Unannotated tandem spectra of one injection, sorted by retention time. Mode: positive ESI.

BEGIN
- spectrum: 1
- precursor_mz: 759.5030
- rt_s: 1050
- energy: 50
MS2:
407.773,754
407.842,738
426.662,743
446.702,874
447.899,999
460.634,810
508.042,860
525.400,883
588.850,776
632.332,783
661.333,789
662.839,835
670.150,809
680.431,764
722.122,821
727.900,750
728.896,755
END

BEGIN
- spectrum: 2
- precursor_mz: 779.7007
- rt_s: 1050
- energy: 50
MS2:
845.838,859
1447.051,999
4301.762,953
END

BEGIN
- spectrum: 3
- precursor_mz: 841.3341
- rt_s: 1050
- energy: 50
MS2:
467.190,358
485.295,307
554.290,359
654.359,795
656.370,480
724.376,397
767.445,999
820.485,464
END

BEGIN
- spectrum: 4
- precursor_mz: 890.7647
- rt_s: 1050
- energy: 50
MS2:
445.209,469
553.305,808
654.362,975
655.364,598
672.892,363
712.916,470
749.450,800
767.442,999
860.802,449
866.515,630
END

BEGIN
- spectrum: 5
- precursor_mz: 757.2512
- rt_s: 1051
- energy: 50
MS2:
544.668,999
END

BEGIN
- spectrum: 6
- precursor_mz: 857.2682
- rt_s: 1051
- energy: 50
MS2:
443.841,946
444.256,876
451.522,851
464.343,856
485.928,832
486.221,905
501.568,800
551.918,789
553.822,721
668.954,851
670.467,734
691.579,999
697.785,828
727.405,881
745.503,984
768.925,796
777.446,753
850.645,900
END

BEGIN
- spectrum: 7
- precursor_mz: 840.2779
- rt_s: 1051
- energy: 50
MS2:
110.071,999
129.102,478
193.296,239
228.421,336
END

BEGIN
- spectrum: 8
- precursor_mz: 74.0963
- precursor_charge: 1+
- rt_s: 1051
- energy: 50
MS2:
46.065,107
74.096,999
END

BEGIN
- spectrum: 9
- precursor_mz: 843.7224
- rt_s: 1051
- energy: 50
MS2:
780.129,999
END

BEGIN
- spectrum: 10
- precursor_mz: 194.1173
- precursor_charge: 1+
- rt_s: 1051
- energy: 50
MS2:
58.065,206
60.056,82
107.050,163
135.044,999
194.117,440
END

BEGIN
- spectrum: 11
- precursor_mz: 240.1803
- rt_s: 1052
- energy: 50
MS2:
52.993,612
80.718,541
81.398,511
105.343,666
123.734,581
228.422,999
END

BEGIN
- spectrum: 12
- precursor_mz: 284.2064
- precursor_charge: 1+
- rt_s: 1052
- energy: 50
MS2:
97.521,999
END

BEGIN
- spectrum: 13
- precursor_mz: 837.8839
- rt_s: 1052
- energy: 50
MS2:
119.677,743
216.341,849
573.334,999
END

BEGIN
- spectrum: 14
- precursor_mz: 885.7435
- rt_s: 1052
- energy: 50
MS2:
110.071,999
141.813,202
239.085,198
383.020,222
END

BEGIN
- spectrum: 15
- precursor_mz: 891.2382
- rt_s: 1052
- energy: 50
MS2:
654.357,999
767.446,793
772.423,643
811.463,465
END

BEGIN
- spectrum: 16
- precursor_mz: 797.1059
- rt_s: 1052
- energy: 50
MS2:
510.719,325
797.118,999
END

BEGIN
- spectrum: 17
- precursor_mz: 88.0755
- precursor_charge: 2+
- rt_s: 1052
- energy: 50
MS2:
43.018,347
49.086,56
70.065,759
74.672,71
88.076,999
122.971,80
173.024,62
END

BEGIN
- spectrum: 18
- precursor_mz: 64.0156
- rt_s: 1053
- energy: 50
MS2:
42.157,999
45.129,910
END

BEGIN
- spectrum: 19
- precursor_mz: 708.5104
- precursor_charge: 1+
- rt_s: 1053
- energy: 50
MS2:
251.049,265
287.730,166
327.079,640
383.142,542
439.203,562
495.266,999
551.329,690
607.396,310
635.345,191
END

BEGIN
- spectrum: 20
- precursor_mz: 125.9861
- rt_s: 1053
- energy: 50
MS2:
86.894,388
108.044,999
117.941,476
END

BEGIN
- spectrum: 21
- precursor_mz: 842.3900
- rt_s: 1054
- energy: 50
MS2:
110.071,999
129.103,211
141.982,185
709.707,219
END

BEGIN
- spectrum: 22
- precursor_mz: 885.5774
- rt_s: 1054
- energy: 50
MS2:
110.071,999
120.081,477
291.649,418
346.198,439
END

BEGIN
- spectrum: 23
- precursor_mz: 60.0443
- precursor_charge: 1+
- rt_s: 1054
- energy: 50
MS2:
42.034,19
43.018,337
60.044,999
END

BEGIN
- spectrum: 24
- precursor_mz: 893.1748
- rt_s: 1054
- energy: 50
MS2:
475.889,978
476.180,953
575.314,895
591.717,887
600.110,999
678.602,780
683.309,938
687.086,858
699.646,891
732.919,825
763.179,835
776.119,855
839.866,934
END

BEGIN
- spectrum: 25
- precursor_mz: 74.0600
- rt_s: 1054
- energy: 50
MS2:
46.065,999
END

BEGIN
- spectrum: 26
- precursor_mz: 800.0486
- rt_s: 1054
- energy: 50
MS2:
84.081,476
110.072,999
120.081,286
181.843,303
208.216,251
432.042,280
701.263,320
END

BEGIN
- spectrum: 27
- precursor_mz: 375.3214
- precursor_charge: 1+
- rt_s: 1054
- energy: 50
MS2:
67.054,966
67.936,845
89.108,852
171.222,999
218.916,977
END

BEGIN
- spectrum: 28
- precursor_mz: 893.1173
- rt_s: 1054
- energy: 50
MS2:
511.859,999
END

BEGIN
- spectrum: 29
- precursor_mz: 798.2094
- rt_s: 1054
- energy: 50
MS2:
84.081,664
110.071,999
120.082,444
142.075,400
264.882,386
END

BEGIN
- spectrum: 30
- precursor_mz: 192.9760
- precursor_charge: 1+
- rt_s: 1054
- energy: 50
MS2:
44.702,831
56.291,923
71.630,776
85.884,848
107.960,999
117.810,827
143.982,876
END

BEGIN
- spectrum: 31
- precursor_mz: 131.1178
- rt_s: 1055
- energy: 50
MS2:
88.076,170
131.118,999
END

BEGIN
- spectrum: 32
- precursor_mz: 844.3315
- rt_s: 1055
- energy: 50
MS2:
110.071,999
120.080,436
129.101,310
228.422,410
END

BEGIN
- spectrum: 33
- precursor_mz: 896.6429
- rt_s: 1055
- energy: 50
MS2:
537.982,999
638.370,814
851.321,850
END

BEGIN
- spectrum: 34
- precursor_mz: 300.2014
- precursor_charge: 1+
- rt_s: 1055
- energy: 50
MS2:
53.676,783
55.035,798
55.892,888
65.461,774
67.125,859
74.261,749
86.823,768
111.167,796
120.028,999
267.456,959
END

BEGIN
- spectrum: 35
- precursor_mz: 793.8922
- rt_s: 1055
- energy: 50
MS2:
358.231,778
460.419,999
526.981,821
562.018,873
END

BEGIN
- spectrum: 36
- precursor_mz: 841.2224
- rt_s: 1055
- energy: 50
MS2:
478.467,765
767.448,999
END

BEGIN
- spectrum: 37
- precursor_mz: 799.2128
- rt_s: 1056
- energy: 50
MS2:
110.071,999
129.102,254
413.275,223
END

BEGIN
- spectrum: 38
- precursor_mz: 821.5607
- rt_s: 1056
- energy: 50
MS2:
112.128,757
146.833,805
156.181,999
189.232,775
193.843,830
210.062,901
218.224,750
235.995,785
252.997,747
253.840,735
255.884,911
317.052,863
341.675,714
343.089,738
343.738,712
352.112,779
361.083,782
381.133,736
428.105,720
459.059,799
489.738,748
509.970,933
521.403,791
528.866,766
645.061,742
678.835,847
786.849,816
790.992,809
END

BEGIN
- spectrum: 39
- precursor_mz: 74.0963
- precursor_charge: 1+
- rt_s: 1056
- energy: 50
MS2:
46.065,110
74.096,999
END

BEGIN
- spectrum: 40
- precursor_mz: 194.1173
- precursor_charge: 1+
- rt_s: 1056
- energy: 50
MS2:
58.065,229
107.049,225
135.044,999
194.117,555
END

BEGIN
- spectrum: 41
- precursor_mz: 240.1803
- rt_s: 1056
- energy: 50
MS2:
56.658,774
66.189,791
73.675,988
150.158,999
END

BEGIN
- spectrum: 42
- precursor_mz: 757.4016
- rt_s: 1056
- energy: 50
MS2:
84.081,469
86.096,470
110.071,999
161.843,337
188.112,391
239.191,394
366.331,417
437.680,375
531.670,378
END

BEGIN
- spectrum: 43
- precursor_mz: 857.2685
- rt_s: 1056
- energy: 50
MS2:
614.976,999
END

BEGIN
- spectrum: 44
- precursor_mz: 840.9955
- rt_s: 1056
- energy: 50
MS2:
426.060,999
END

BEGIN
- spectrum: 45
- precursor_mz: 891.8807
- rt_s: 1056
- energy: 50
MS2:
99.661,331
110.072,999
129.101,408
129.693,346
175.387,319
228.417,460
358.850,386
END

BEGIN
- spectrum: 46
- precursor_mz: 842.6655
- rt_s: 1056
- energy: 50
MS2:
110.071,999
154.956,379
246.979,350
466.279,342
END

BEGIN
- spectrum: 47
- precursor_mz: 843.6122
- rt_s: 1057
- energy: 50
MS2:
489.764,999
783.642,989
END

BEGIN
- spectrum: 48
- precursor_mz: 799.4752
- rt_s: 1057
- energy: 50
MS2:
86.347,366
110.071,999
143.235,357
190.711,332
249.548,451
441.697,321
625.768,357
END

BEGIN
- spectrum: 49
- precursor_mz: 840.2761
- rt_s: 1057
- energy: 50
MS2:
110.071,952
326.235,999
440.512,928
641.286,976
END

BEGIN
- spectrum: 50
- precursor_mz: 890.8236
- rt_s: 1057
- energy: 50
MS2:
771.365,833
799.467,999
END

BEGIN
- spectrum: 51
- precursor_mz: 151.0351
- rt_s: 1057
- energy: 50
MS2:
45.033,999
68.982,265
82.014,369
110.010,213
128.019,513
151.038,245
END

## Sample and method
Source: Homo sapiens (uninfected)
Mass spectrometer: Thermo Orbitrap Exploris 240
This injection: material: red blood cells; treatment: vehicle (DMSO); health: uninfected; time: 12 h; chromatography: HILIC; Atlantis Premier BEH Z-HILIC (100 x 2.1mm, 1.7um)
Study: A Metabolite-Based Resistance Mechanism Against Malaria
